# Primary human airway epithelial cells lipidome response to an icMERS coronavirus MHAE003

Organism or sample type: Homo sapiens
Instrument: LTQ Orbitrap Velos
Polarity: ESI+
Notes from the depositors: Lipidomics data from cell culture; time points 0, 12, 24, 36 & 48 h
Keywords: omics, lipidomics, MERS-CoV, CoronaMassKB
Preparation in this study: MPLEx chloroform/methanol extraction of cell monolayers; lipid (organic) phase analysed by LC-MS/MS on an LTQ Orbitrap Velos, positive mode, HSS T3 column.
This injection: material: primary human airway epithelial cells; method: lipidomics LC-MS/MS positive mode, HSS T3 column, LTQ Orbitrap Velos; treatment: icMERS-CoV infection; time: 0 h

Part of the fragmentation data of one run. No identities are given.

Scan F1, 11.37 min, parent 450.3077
tall (over 50%): 308.1973	392.2535
medium (10 to 50%): 374.2430	450.3115
short (up to 10%): 106.9192	132.0471	185.1339	189.0860	190.0864	197.9660	242.2630	328.7504	370.3530

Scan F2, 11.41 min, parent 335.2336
tall (over 50%): 233.1507
medium (10 to 50%): 123.0803	149.0596	303.2291
short (up to 10%): 109.1012	153.1273	221.1507

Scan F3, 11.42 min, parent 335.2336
tall (over 50%): 317.2285
medium (10 to 50%): 233.1841	303.2541
short (up to 10%): 123.0584	249.2484	318.1196

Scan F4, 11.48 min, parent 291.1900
tall (over 50%): 221.1725
medium (10 to 50%): 207.1554	273.2477
short (up to 10%): 149.0420	169.1414	175.1518	190.1173	234.1772	272.2086

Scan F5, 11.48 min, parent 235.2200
tall (over 50%): 235.2174
medium (10 to 50%): 135.0804	165.0910
short (up to 10%): 107.0492	113.0598	149.0597	167.0702	175.0759	175.1117	191.1068	217.0858	217.1221	217.1593	217.1953

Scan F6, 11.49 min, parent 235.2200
tall (over 50%): 135.0208	217.1220
medium (10 to 50%): 113.0184	167.1219	175.0918
short (up to 10%): 85.1143	149.0513	161.1617	165.1167	179.1407	189.1378	191.1510	199.2511	207.0437

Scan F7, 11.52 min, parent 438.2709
tall (over 50%): 309.2001	375.2470	393.2574
medium (10 to 50%): 291.1939	308.1967	392.2527
short (up to 10%): 337.1862	374.2375

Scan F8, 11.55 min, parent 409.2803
tall (over 50%): 391.3598
medium (10 to 50%): 283.1718	311.2633	336.2933	349.2776	363.3394	364.2779	373.3434	377.2807	392.3742
short (up to 10%): 287.2419	310.2758	351.3719	353.3329

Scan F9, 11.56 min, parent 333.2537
tall (over 50%): 315.2264
medium (10 to 50%): 287.2372
short (up to 10%): 123.1355	149.0587	211.0886	250.2913	259.2087	273.2271	275.2628	277.2029	291.2732	297.3476	305.2210	316.3260

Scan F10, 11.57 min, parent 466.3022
tall (over 50%): 291.1939	292.1968	338.1894	376.2544
medium (10 to 50%): 198.9642	235.1192	236.1252	311.0906	319.1752	320.1798	337.1869	355.0793
short (up to 10%): 242.9562	321.1848

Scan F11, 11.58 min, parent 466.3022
tall (over 50%): 421.3512	422.3255
medium (10 to 50%): 319.2465	320.2609

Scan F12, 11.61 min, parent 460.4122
tall (over 50%): 348.3657
medium (10 to 50%): 321.3705
short (up to 10%): 140.1355	347.4113	349.2291

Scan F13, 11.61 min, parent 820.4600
tall (over 50%): 201.1120
medium (10 to 50%): 101.0597	111.0441	112.0474	129.0545	130.0580	183.1014	184.1048	202.1153	203.1171	255.1588	256.1624	402.2201	403.2227

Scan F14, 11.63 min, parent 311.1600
tall (over 50%): 283.1695	311.1643
medium (10 to 50%): 149.0597	161.0961	189.0911	282.1252
short (up to 10%): 133.0647	161.0599	222.1206	223.1231	254.1471	255.1506	283.1335	293.1541

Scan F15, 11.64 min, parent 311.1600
tall (over 50%): 283.2003	293.2367
medium (10 to 50%): 189.0926	222.1041	223.1106	253.1757	254.1479	255.1805	275.2454	279.1903
short (up to 10%): 140.1559	225.1293	265.2039	278.1920

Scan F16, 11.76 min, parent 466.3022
tall (over 50%): 421.2647
medium (10 to 50%): 319.2112	393.3030	448.3573
short (up to 10%): 392.3289	434.3230	449.2857

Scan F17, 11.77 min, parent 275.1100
tall (over 50%): 153.1527	257.2288
medium (10 to 50%): 105.1153	107.0715	169.0339	219.2234	229.1880	233.1650	247.3007
short (up to 10%): 189.2065	191.1527	205.1326	215.2461	217.2137

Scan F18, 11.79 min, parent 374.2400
tall (over 50%): 290.2179	342.3594	356.3665	357.3222
medium (10 to 50%): 255.2554	256.2397	289.3345	291.2637	311.3477	314.0603	318.3438	329.2896	339.3459	355.3159

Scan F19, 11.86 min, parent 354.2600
tall (over 50%): 103.0715	175.0827	336.2922	337.2555
medium (10 to 50%): 309.2841	322.2731
short (up to 10%): 232.1716	294.2366	296.2379	308.3524	318.3030	326.2677	335.2417

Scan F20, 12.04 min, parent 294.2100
tall (over 50%): 221.1623	276.3431	277.1839
short (up to 10%): 180.1930	258.2751	259.2402

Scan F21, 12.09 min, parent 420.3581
tall (over 50%): 402.3344
medium (10 to 50%): 257.2253	281.2495	333.3470	336.2587	357.2218	362.3799	375.3420	385.3287	390.4260	403.3091
short (up to 10%): 318.2111	319.3299	364.3170

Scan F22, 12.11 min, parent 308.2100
tall (over 50%): 207.1932	290.3004
medium (10 to 50%): 133.9564	188.1250	206.2038	224.2131	236.2690	248.2634	262.2976	272.2650	291.2509
short (up to 10%): 95.1075	160.1733	266.2175

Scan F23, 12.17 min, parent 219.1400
tall (over 50%): 145.0694	163.1082	201.1044
medium (10 to 50%): 89.0758	149.0721	158.9903	175.2023	177.1513	191.1583
short (up to 10%): 96.9602	109.1280	161.1631	173.1229	202.0174

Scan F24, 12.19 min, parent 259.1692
tall (over 50%): 149.0758	203.2448	217.1570	241.1960
medium (10 to 50%): 137.1484	175.1626	185.1652	189.2031	199.1337	201.1311	213.1985	231.1953	242.1528
short (up to 10%): 215.1790

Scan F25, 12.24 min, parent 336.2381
tall (over 50%): 319.2832
medium (10 to 50%): 291.2579	292.3094
short (up to 10%): 123.1553	191.1234	277.2740	279.3083	301.3236	305.3376	320.2399

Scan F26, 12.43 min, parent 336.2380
tall (over 50%): 291.1679	318.2146
medium (10 to 50%): 266.2193	304.2355	319.2553
short (up to 10%): 235.1101	265.1700	276.1180	290.3551	300.2344

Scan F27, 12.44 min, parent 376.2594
tall (over 50%): 358.3227
medium (10 to 50%): 227.2456	293.2362	302.3279	331.3465	359.2376
short (up to 10%): 230.7557	292.3048	306.2926	313.1513	320.2224	332.2533	340.2873	367.7535

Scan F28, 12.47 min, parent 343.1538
tall (over 50%): 149.0780	221.1559	325.2192
medium (10 to 50%): 205.1923	219.2439	220.1493	243.1747	269.2992	287.1711	298.3070	301.3161	307.3312	326.3597
short (up to 10%): 283.1849

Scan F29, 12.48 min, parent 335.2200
tall (over 50%): 265.1964	303.2296	317.2250
short (up to 10%): 119.1279	233.1782

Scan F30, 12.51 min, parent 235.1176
tall (over 50%): 179.0522	217.2287
medium (10 to 50%): 149.0745	165.1484	175.2253	177.1165	193.2191
short (up to 10%): 118.1289	138.1566	151.1508	161.1603	178.1579	191.1805	203.1363

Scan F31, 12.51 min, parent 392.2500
tall (over 50%): 308.1973
medium (10 to 50%): 307.1847	374.2434	392.2513
short (up to 10%): 207.1125	290.1831	306.1812

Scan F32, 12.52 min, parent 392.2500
tall (over 50%): 374.3280
medium (10 to 50%): 307.2582	308.2378
short (up to 10%): 289.2541	290.2092	306.2458

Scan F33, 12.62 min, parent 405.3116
tall (over 50%): 170.1311
medium (10 to 50%): 169.1117	387.3409
short (up to 10%): 170.8798	237.2739	279.1139	330.3387	347.2812	349.1620	373.2457	388.3270

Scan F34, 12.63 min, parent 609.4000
tall (over 50%): 601.0407
medium (10 to 50%): 227.2453	355.1413	592.6308
short (up to 10%): 591.5894

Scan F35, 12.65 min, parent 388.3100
tall (over 50%): 343.1950	371.3529
medium (10 to 50%): 163.0582	370.3536
short (up to 10%): 325.2447	342.4166	352.3874	355.3157

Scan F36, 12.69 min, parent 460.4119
tall (over 50%): 348.3128
medium (10 to 50%): 321.3116	404.2954
short (up to 10%): 347.3168	349.2416	403.3564	442.2823	443.3597

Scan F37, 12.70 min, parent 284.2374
tall (over 50%): 256.2433	266.2369	267.1974
medium (10 to 50%): 154.1620	186.1661	224.2474	238.2735	239.2183	265.2625
short (up to 10%): 166.1192	226.2276	242.2580	248.2259	253.2296

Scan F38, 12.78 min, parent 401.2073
tall (over 50%): 383.3023
medium (10 to 50%): 265.1058	338.2609	341.2867	355.3480	356.3040	365.4426	369.1807	384.4052
short (up to 10%): 257.2768	279.2087	311.3345	343.4054	345.2696

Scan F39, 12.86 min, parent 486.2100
tall (over 50%): 469.3192
medium (10 to 50%): 374.3627	468.6613
short (up to 10%): 477.1127

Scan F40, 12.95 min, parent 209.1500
tall (over 50%): 191.2017
medium (10 to 50%): 149.0739	151.1181
short (up to 10%): 109.1338	121.1586	135.1772	153.1717	163.1240	167.1729	173.2170	181.1337	192.2195

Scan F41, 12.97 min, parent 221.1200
tall (over 50%): 165.0979	203.1748
medium (10 to 50%): 137.0913	149.1155	151.0693	161.0900	177.1658	179.1133	193.1970
short (up to 10%): 135.1631	138.0824	164.1987	178.1971	204.2080

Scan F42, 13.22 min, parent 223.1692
tall (over 50%): 205.1155
medium (10 to 50%): 139.0975	147.0952	153.0201	163.0878	165.1314	167.1760	177.1264
short (up to 10%): 109.0912	123.1526	125.1384	151.1741	166.1607	205.9474

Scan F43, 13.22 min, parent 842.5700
tall (over 50%): 133.0859
medium (10 to 50%): 90.0631	121.0648	131.0703	134.0892	147.0804	165.0911	177.1122	233.1900	234.1934	277.2163	278.2195	279.2227
short (up to 10%): 235.1965

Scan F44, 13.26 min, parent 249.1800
tall (over 50%): 178.0943	193.1225
medium (10 to 50%): 135.0804	149.0961	151.0753	175.1119	177.0912	179.0971	230.1620
short (up to 10%): 109.1012	126.0993	202.1306	204.1464	231.1778

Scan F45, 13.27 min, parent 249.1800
tall (over 50%): 193.1048	231.1756
medium (10 to 50%): 132.1079	135.0728	149.1113	175.1119	177.0987	178.0426	179.1124	191.1204	192.1136	203.1811	230.1511
short (up to 10%): 165.1249

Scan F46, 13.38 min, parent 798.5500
tall (over 50%): 133.0858
medium (10 to 50%): 90.0631	121.0647	131.0702	134.0891	147.0804	165.0910	177.1119	233.1899	234.1930	277.2163	278.2193	279.2227
short (up to 10%): 235.1964

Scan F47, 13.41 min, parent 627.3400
tall (over 50%): 489.3169
medium (10 to 50%): 133.0861	184.1698	227.2004	244.1542	326.2320	385.2644	425.7828	426.7744	462.8508	515.3777	523.4250	527.3313	585.9224

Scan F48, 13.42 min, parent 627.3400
tall (over 50%): 489.4502	609.6182
medium (10 to 50%): 326.2822	426.2559	472.5551	487.5910	515.5192	526.9442	527.6390	567.4669	569.3279	582.5091	595.4125	618.9449

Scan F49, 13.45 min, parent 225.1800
tall (over 50%): 179.2153	207.1949
medium (10 to 50%): 97.1182	109.1444	111.1244	123.1110	127.0839	137.1438	151.1330	155.1595	169.1306	208.1123
short (up to 10%): 141.1148	189.1891

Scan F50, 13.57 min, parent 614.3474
tall (over 50%): 501.4786
medium (10 to 50%): 357.1244	359.1803	474.4829	502.4372	595.6024	596.6108	597.4523
short (up to 10%): 358.1851	475.4721	554.5021	556.4566	599.7612	605.4011

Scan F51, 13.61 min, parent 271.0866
tall (over 50%): 253.1939
medium (10 to 50%): 197.0597	211.2649	215.2409	225.0679	229.0163	234.2575	235.2486	243.2381	252.2994	254.2410
short (up to 10%): 123.0884	155.1728	213.1855

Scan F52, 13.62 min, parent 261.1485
tall (over 50%): 243.1531
medium (10 to 50%): 149.0771	191.1878	203.2011	205.0927
short (up to 10%): 163.1862	177.1401	187.1648	189.1227	201.1338	215.1125	217.1269	219.1129	233.1955

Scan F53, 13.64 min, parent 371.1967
tall (over 50%): 195.0359
medium (10 to 50%): 116.9679
short (up to 10%): 149.0595	221.1163	231.0779	255.1194	268.9491	325.1423	329.0080

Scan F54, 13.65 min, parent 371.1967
tall (over 50%): 315.2277	325.1830	353.3063
medium (10 to 50%): 221.1965	248.1945	249.1417	259.2545	268.2836	297.2319	326.2719	328.9834	339.2736	352.4258	355.1788

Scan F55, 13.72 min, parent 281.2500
tall (over 50%): 263.2650
medium (10 to 50%): 123.1004	207.1646	245.2434	249.2349
short (up to 10%): 151.1370	181.1841	205.2045	221.1334	223.1519	224.1780	225.1769	235.1718	264.2177

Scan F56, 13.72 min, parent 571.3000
tall (over 50%): 135.0803	136.0837
medium (10 to 50%): 285.1482	286.1518	326.1832	327.1856
short (up to 10%): 107.0492	133.0646	137.0869	173.0958	174.0996	287.1547	325.1797

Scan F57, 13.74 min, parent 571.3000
tall (over 50%): 135.0122	285.1322	286.1193	325.1851	326.1874	327.1750	328.2068
medium (10 to 50%): 136.0353	265.1187	266.0949	283.1296	287.1264	329.1873	458.2907

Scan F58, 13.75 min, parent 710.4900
tall (over 50%): 133.0857
medium (10 to 50%): 90.0629	121.0648	134.0891	147.0801	165.0906	166.0937	177.1118	178.1149	233.1894	234.1929	277.2161	278.2191	279.2221

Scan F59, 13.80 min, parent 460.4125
tall (over 50%): 460.4117
medium (10 to 50%): 140.1433	321.2759	348.2869
short (up to 10%): 209.1505	347.1396	347.2916	348.1451	404.2074

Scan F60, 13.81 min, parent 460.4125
tall (over 50%): 348.3505
medium (10 to 50%): 140.1376	321.3246	397.3471	404.2826	442.3903	443.4129
short (up to 10%): 347.3501	349.2746	403.3423	415.3907	428.3343

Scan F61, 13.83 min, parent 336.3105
tall (over 50%): 300.1075	318.2890	319.3063
medium (10 to 50%): 291.2850	304.3205
short (up to 10%): 175.1588	217.2093	218.1591	220.1820	278.2986	280.3056	294.2710	301.0947	320.2396

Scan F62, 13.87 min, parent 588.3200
tall (over 50%): 571.2962
medium (10 to 50%): 135.0803	136.0838	285.1484	286.1519	326.1832	327.1861
short (up to 10%): 133.0647	287.1547	325.1799	421.2274

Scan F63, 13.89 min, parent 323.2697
tall (over 50%): 251.2207	265.2675
medium (10 to 50%): 291.3036	305.2778
short (up to 10%): 251.9498	287.3300

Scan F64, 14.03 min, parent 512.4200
tall (over 50%): 133.0858	227.2004
medium (10 to 50%): 177.1120	327.2009
short (up to 10%): 97.1012	117.0910	199.1690	221.1377	257.2472	283.1744	495.3883

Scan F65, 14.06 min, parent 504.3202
tall (over 50%): 227.2064
medium (10 to 50%): 402.3840	427.3044	441.3840	451.4577	459.3893	486.3233	487.3497
short (up to 10%): 341.2430	363.2706	413.2218	446.3203	469.4256	495.3967

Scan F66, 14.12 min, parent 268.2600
tall (over 50%): 184.2210	250.2567	251.2388
medium (10 to 50%): 111.1397	151.8172	156.1586	170.2167	196.2154	210.2384	212.2644	232.2390	233.2780
short (up to 10%): 110.1500	113.0510

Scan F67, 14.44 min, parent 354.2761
tall (over 50%): 103.0425	175.0544
medium (10 to 50%): 88.0987	267.1947	336.3198	337.2678
short (up to 10%): 280.3048	294.3127	296.2101	309.3384	318.3092	319.3379	322.2828

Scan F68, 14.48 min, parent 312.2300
tall (over 50%): 267.2137	294.2807
medium (10 to 50%): 252.2272	256.2990	276.2729	295.3389
short (up to 10%): 214.2343	224.1795	234.2838	253.1729

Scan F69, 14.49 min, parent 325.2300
tall (over 50%): 307.3792
medium (10 to 50%): 161.1108	169.1046	203.1593	280.1958
short (up to 10%): 149.0505	151.1714	219.0931	265.3010	267.2280	269.2330	279.2790

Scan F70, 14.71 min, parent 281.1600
tall (over 50%): 207.0494
medium (10 to 50%): 151.0078	205.0565	206.0462	263.2272
short (up to 10%): 149.0032	149.9895	245.1997

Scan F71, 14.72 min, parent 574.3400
tall (over 50%): 556.4857	557.5089
medium (10 to 50%): 434.0596	460.3761	461.4761	462.3925	511.0916	514.5032	515.3628	516.3600	529.3749	538.5891	539.4387	542.3792

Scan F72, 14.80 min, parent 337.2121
tall (over 50%): 319.2620
medium (10 to 50%): 177.2163	281.1697	301.2770
short (up to 10%): 123.1176	125.0724	151.1783	191.2136	209.1115	251.2482	263.2671	277.2628	283.3008	309.3223

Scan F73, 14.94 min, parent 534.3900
tall (over 50%): 133.0859	405.2388	517.3637
medium (10 to 50%): 90.0631	121.0648	134.0892	165.0910	166.0941	177.1123	234.1924	277.2160	278.2195	279.2226	404.2369

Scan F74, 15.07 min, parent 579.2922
tall (over 50%): 301.1502	302.1901
medium (10 to 50%): 562.5114	563.4433	571.3684
short (up to 10%): 182.1863	451.3824	519.5751	536.3817	561.6089

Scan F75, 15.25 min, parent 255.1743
tall (over 50%): 195.1767	237.2477
medium (10 to 50%): 219.2224	227.2676
short (up to 10%): 141.1589	157.1761	185.2377	196.1120	209.1564	213.0992	224.2201	238.2906

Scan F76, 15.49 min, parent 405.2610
tall (over 50%): 387.2972
medium (10 to 50%): 302.1551	303.1756	347.3289	348.3293	368.3595	369.3204	386.2686	388.3459
short (up to 10%): 168.9940	237.2770	283.1530	331.3209	349.2860

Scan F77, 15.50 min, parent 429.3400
tall (over 50%): 384.3031
medium (10 to 50%): 271.1736	272.1581	383.3252
short (up to 10%): 316.1918	317.1975

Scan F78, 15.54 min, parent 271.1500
tall (over 50%): 121.0647
medium (10 to 50%): 133.0858	165.0909
short (up to 10%): 93.0699	147.0803	209.1170	271.1512

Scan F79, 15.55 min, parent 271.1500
tall (over 50%): 165.0779	209.1214
medium (10 to 50%): 89.1040	121.1069	133.1008	177.1763	183.1559	227.1289
short (up to 10%): 253.2169

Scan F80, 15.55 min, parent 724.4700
tall (over 50%): 103.0390
medium (10 to 50%): 104.0423	233.1898	277.2162	278.2193
short (up to 10%): 105.0430	121.0647	133.0858	147.0651	147.0803	165.0909	234.1932

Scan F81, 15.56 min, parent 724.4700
tall (over 50%): 706.5348
medium (10 to 50%): 191.0136	235.0655	236.0843	277.1996	278.2036	279.1365	321.2398	322.2243	323.1675	594.3732	707.5281
short (up to 10%): 233.1627	593.3513

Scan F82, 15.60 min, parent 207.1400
tall (over 50%): 151.1043	189.1156
medium (10 to 50%): 85.1113	109.1476	123.1029	124.0791	137.1255	138.1393	149.0576	150.1098	161.2026	163.1644	165.1529	179.1632

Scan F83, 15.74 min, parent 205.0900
tall (over 50%): 135.0734	149.1355
medium (10 to 50%): 121.1226	163.1793	187.1544
short (up to 10%): 111.1210	131.1101	159.1764	161.1380	177.2249

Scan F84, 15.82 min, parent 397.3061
tall (over 50%): 379.2657
medium (10 to 50%): 163.0452	207.1273	208.1119	337.3122	361.2849	365.2968
short (up to 10%): 149.0123	257.0860	275.1844	339.3280	351.1948	378.4315	380.3012

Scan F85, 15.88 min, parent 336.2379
tall (over 50%): 291.2242
medium (10 to 50%): 280.2516	318.2643
short (up to 10%): 151.0746	277.0737	319.3643

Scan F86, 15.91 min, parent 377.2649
tall (over 50%): 345.2395
medium (10 to 50%): 359.2464

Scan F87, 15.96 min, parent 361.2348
tall (over 50%): 343.2993
medium (10 to 50%): 191.1090	298.3533	301.2682	303.2347	305.2127	315.2499	316.3491	325.2986	344.2173
short (up to 10%): 109.1373	259.2233	287.3105	319.1532

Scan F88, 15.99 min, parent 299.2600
tall (over 50%): 281.2754	282.2844
medium (10 to 50%): 239.2499	241.1966	253.2852	257.2606
short (up to 10%): 165.1191	171.1735	185.1764	197.1541	215.2336	225.2463	254.2929	263.3207

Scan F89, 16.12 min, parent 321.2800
tall (over 50%): 303.2208
medium (10 to 50%): 233.1052	261.1897	285.2549
short (up to 10%): 123.0738	137.0667	149.0518	151.0308	179.1636	193.1838	235.2440	265.1727	277.2524	304.0040

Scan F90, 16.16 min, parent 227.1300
tall (over 50%): 165.0400
medium (10 to 50%): 89.0448	133.0443	191.1196	209.1038
short (up to 10%): 121.0019	139.0452	183.0586	210.0698

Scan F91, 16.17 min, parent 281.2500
tall (over 50%): 263.2635
medium (10 to 50%): 223.2083	225.1741	245.2394
short (up to 10%): 123.1116	165.1743	179.1298	181.2095	197.1547	205.1484	207.1456	211.1787	221.1958	235.2460
